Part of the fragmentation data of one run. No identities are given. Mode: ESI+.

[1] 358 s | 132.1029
# mz,RA
86.0974,30
132.1015,100

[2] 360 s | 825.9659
# mz,RA
120.0653,17
245.9049,14
284.7907,18
315.1906,19
346.9470,28
355.9246,19
357.9140,18
416.7975,19
418.8057,17
421.3101,14
427.8347,15
449.9197,16
517.2331,15
579.9406,27
581.9445,17
583.9366,18
590.0920,17
629.1411,18
686.9905,17
693.9133,16
822.5801,17
825.9645,100

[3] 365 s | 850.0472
# mz,RA
173.9941,11
236.9591,9
247.9357,10
249.9185,16
266.9298,13
333.8094,12
431.9389,9
443.7711,11
449.0576,12
451.9357,14
465.7007,9
466.7226,9
514.1598,8
523.9752,8
653.2715,10
675.9746,21
682.0847,11
807.9084,10
807.9976,100
809.0139,20
809.9910,13
850.0414,30

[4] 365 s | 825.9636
# mz,RA
223.1340,19
229.9039,23
229.9222,29
262.8914,24
326.8792,16
337.8970,14
340.2060,25
383.2468,26
469.9153,21
474.9049,13
560.1912,18
579.9528,22
580.1171,18
581.9454,17
603.1555,16
631.1166,24
632.9916,18
656.5318,15
678.9912,18
693.9547,14
823.5758,17
825.9670,100

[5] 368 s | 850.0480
# mz,RA
167.0268,8
217.0740,15
236.9689,8
291.9439,16
315.9399,12
319.9118,8
347.1013,8
347.9726,11
431.9698,9
469.9526,10
523.9535,8
543.9426,8
543.9846,10
605.2219,13
639.0966,9
656.9875,12
675.9679,23
776.1722,9
807.8800,13
807.9959,100
809.0102,20
850.0358,47

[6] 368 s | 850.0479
# mz,RA
212.8849,11
218.8705,12
227.9395,10
236.9566,20
239.0642,11
245.9363,10
339.9358,10
362.8890,11
391.2328,12
411.9492,14
431.9545,10
481.9996,10
508.0063,12
509.2604,10
543.9448,11
555.8387,9
563.9564,15
676.0021,11
807.8656,12
807.9897,100
809.0219,26
815.6907,12

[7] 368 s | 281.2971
# mz,RA
171.1445,25
203.1728,31
222.1095,18
240.2349,21
245.1812,15
251.2366,23
281.2949,100

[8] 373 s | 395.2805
# mz,RA
211.0193,12
296.0019,4
358.3060,15
393.2677,12
395.2814,100

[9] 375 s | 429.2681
# mz,RA
173.0907,100
191.0389,35
340.1343,50
367.9576,39
369.1375,46
371.1599,63
411.2462,28
411.3020,33

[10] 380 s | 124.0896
# mz,RA
107.2289,5
124.0864,100

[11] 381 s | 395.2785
# mz,RA
293.1965,8
331.2060,7
337.2260,7
361.2930,10
375.2864,6
395.2818,100

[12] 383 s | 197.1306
# mz,RA
80.9478,9
91.0523,8
169.1049,8
169.1324,6
170.1386,5
179.0878,8
191.9861,8
197.1293,100

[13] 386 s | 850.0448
# mz,RA
219.0712,7
248.9077,8
313.1693,12
335.0095,11
359.9525,11
412.0499,11
435.3184,29
436.3283,8
440.1550,11
446.2150,10
451.9364,9
487.1461,8
565.9292,9
655.9825,10
675.9191,9
675.9922,10
676.9517,7
693.9933,8
696.0167,7
751.0022,10
808.0075,100
850.0504,19

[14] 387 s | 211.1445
# mz,RA
86.0891,7
89.0558,8
154.0765,4
183.1466,9
211.1484,100

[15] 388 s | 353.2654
# mz,RA
114.9478,9
194.0750,9
269.1471,7
271.1025,9
293.1780,9
327.1735,6
329.0779,9
331.3074,13
332.3105,12
351.2373,7
353.2666,100

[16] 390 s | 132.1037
# mz,RA
86.0952,69
112.8870,6
116.0661,23
121.9344,19
132.1015,100

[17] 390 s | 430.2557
# mz,RA
174.0166,32
204.0187,5
269.9985,21
301.1978,19
301.2167,17
302.1886,12
341.2546,21
371.2039,11
395.3322,15
412.2353,9
428.3381,11
430.2560,100

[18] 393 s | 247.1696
# mz,RA
124.0862,100
138.8732,5
247.1692,37

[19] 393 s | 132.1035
# mz,RA
86.0973,22
132.1047,100

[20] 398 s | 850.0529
# mz,RA
123.0396,12
175.1106,10
175.9979,12
238.1046,10
317.9413,12
319.9455,19
321.2466,14
388.9660,12
401.9600,14
411.9318,11
428.2467,11
485.8913,10
505.0091,10
543.9535,15
611.9797,11
656.9634,9
675.9787,36
807.9038,10
807.9918,100
808.9728,21
809.0160,19
850.0433,19

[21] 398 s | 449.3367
# mz,RA
152.0598,44
157.0185,46
180.0706,29
197.0913,100
201.9360,39
216.0138,13
277.1351,17
351.1946,35
391.0361,29
447.1598,23
447.2870,17

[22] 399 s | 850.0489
# mz,RA
213.0190,10
220.9686,15
223.1436,15
319.9110,10
327.9849,9
356.1368,16
429.9847,16
450.3326,14
451.9703,15
456.9362,9
523.9633,10
551.9196,14
563.9773,9
581.4223,11
607.2903,9
641.2803,10
675.8961,9
675.9668,22
807.8400,9
808.0012,100
808.0631,14
809.0128,16

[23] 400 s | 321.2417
# mz,RA
150.9434,11
285.0667,13
319.2318,13
321.2456,100

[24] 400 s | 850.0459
# mz,RA
285.0367,16
293.9435,19
317.9412,14
324.2506,18
338.9383,16
339.9427,15
345.2343,16
449.2519,20
451.9474,31
453.0514,15
465.0107,18
490.1741,14
521.1396,14
523.9976,15
631.0041,14
644.0330,18
675.8856,14
675.9589,16
807.9422,47
807.9872,100
809.0012,44
850.0466,34

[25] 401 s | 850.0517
# mz,RA
227.9200,14
253.9570,18
298.8119,15
318.9881,11
343.2345,10
344.2142,14
359.9380,19
417.2877,14
434.9578,14
441.9489,10
456.9601,10
462.0175,12
479.0549,11
517.0913,11
557.1475,13
583.9843,14
675.9932,18
677.9607,12
694.0117,15
807.9908,100
808.9850,11
850.0470,29

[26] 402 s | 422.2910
# mz,RA
195.1261,20
260.0518,11
266.1331,13
297.0529,16
303.9098,11
321.1808,9
389.3546,12
422.2932,100

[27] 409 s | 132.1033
# mz,RA
86.0982,67
132.0998,100

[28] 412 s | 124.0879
# mz,RA
124.0632,26
124.0889,100
124.3066,6
124.4162,5

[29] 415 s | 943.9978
# mz,RA
331.9901,23
504.3288,11
505.2129,10
564.2048,8
567.2567,23
589.2617,13
599.1218,12
730.6539,7
865.8466,10
909.1692,9
915.0992,11
943.9945,100

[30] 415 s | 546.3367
# mz,RA
244.0930,19
263.0435,44
281.0645,12
300.8933,10
319.1049,16
319.1387,15
375.1199,11
375.1723,100
393.1948,15
431.2282,47
432.2381,28
461.1818,16
486.5558,11
487.1937,18
487.2644,60
487.2973,94
487.3733,22
488.1845,10
488.2303,9
488.2839,15
509.2740,9
512.1955,11

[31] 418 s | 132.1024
# mz,RA
86.0998,63
132.1024,100

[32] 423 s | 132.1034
# mz,RA
86.0967,40
132.1033,100

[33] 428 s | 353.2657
# mz,RA
87.0210,49
153.0999,36
225.1676,31
256.8647,38
331.2744,73
331.3044,61
351.2120,100

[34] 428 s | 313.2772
# mz,RA
184.0979,14
191.1687,11
240.2344,12
257.2513,11
313.2784,100

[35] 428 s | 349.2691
# mz,RA
156.9236,9
172.0843,18
199.1063,15
240.2544,14
250.1205,10
259.9937,16
313.2541,16
313.2811,20
331.2114,11
333.3312,3
349.2665,100

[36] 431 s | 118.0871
# mz,RA
118.0668,29
118.0850,100
118.1740,6
118.5506,4

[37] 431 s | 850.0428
# mz,RA
236.9626,8
243.8654,11
248.9180,7
271.9373,15
295.1528,9
297.9204,11
340.2252,10
340.8062,7
359.8821,8
392.2624,7
412.9470,11
451.2259,7
451.3020,9
451.9562,10
543.9655,8
561.9516,8
615.9624,10
650.8651,9
675.9943,8
808.0050,100
808.9979,14
809.8882,7

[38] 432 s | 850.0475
# mz,RA
227.9273,10
245.9342,27
246.9186,11
339.2968,17
339.9372,12
353.2697,15
355.2651,12
359.9602,11
379.9615,12
416.9505,17
472.9532,11
504.8610,11
519.2207,10
519.2686,17
521.0612,10
523.2430,20
675.9878,31
808.0015,100
809.0041,31
810.0147,12
812.5324,12
850.0458,29

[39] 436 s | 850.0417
# mz,RA
173.9918,13
270.7433,11
293.9297,14
328.9912,11
353.2792,14
388.1525,12
389.2005,10
414.7256,13
431.9577,10
607.2313,10
655.9832,11
675.9822,25
676.9725,13
721.1857,10
795.8896,9
807.9167,18
807.9915,100
808.9623,12
809.0079,61
811.1473,9
846.5887,9
850.0440,48

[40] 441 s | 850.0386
# mz,RA
164.9306,10
196.1100,16
235.8970,15
245.9303,13
380.2883,10
382.2197,14
405.2582,12
411.9462,16
431.9355,12
442.8565,13
448.9690,12
451.9665,10
458.9376,11
474.9374,12
638.0005,11
655.9597,9
675.9797,23
696.9972,12
807.8119,15
807.9931,100
808.8652,11
809.0287,15

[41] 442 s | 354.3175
# mz,RA
99.0637,18
102.0575,18
129.0722,21
173.0969,32
197.0195,14
217.1643,28
253.2906,27
267.0675,7
292.1159,19
313.2919,25
317.9922,21
330.8816,7
331.2856,23
354.3167,100

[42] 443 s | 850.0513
# mz,RA
224.8857,12
228.9162,15
236.0255,17
246.9141,12
250.9131,12
258.9673,12
302.9048,19
320.9182,18
359.9530,14
431.9331,13
471.7298,21
481.9563,14
500.7768,12
540.7856,13
555.2608,14
675.9371,18
675.9799,27
807.9927,100
808.0182,91
808.9626,16
809.1354,14
850.0630,23

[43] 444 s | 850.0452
# mz,RA
215.0311,14
227.9205,13
244.9136,13
290.9160,13
299.9119,14
304.1956,16
312.8579,11
328.9767,17
378.9951,26
422.7916,14
469.3430,12
477.3601,10
481.7431,11
574.2332,13
585.0079,12
655.8347,11
675.9964,13
693.9625,13
808.0051,100
808.9759,21
809.0269,15
850.0360,35

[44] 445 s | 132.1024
# mz,RA
86.0943,22
132.1024,100

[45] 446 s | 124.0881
# mz,RA
96.9151,2
124.0868,100

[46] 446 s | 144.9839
# mz,RA
103.9574,15
121.9670,100
131.9657,19
144.9809,82

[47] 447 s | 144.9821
# mz,RA
121.9688,100
135.8355,4
144.9856,75

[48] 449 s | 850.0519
# mz,RA
164.9313,21
215.9730,29
246.9179,16
267.0904,22
303.9460,14
308.9387,18
323.1012,15
335.9526,16
359.9367,17
397.2386,18
455.0537,22
675.9728,24
676.9650,20
689.4615,19
765.9601,13
801.3622,13
807.9947,100
808.9540,15
818.7950,13
827.1208,13
831.1231,18
850.0499,45

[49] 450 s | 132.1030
# mz,RA
86.0988,49
132.1041,100

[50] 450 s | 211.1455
# mz,RA
137.4309,4
138.1280,13
211.1493,100

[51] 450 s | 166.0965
# mz,RA
120.0817,100
121.0771,58
137.9612,64

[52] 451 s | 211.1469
# mz,RA
75.4174,4
175.1108,11
211.1450,100

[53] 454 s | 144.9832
# mz,RA
121.9705,100
144.9828,98

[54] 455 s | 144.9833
# mz,RA
121.9667,100
131.9665,9

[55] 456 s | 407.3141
# mz,RA
196.8638,17
222.1733,21
279.1172,14
305.2407,11
323.0669,12
374.6661,25
407.3118,100

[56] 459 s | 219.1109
# mz,RA
121.1052,27
178.1270,20
219.1112,100

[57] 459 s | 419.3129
# mz,RA
164.9241,25
203.0375,31
224.1261,16
258.9326,21
303.2203,22
321.1390,17
331.2015,13
331.2534,22
335.3025,14
353.2627,18
377.0948,13
380.8917,23
402.3666,17
417.2950,22
419.3176,100

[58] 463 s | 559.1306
# mz,RA
82.9457,15
262.9832,10
277.1779,16
301.0544,10
305.0165,14
312.2096,15
356.0788,9
357.0709,9
358.0726,16
359.0656,9
373.1017,6
411.7389,7
422.1445,15
521.2334,8
524.1442,14
556.4478,16
559.1273,100

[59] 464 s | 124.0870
# mz,RA
107.0615,16
124.0885,100

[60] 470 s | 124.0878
# mz,RA
83.0620,5
124.0898,100

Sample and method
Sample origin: Staphylococcus epidermidis
Mass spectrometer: maXis
Study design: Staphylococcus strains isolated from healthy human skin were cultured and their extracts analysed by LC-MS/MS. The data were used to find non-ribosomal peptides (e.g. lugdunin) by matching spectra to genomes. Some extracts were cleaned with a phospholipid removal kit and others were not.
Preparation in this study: Cultures in Tryptic Soy Broth, freeze-thawed to lyse cells, supernatant cleaned with Phree phospholipid removal plate using methanol, dried, resuspended in methanol with internal standard; LC-MS/MS on maXis qTOF.
Setting: healthy human skin isolate
Material: bacterial culture supernatant extract
Extract: methanol
Medium: Tryptic Soy Broth
Dataset: Staphylococcus healthy skin isolates
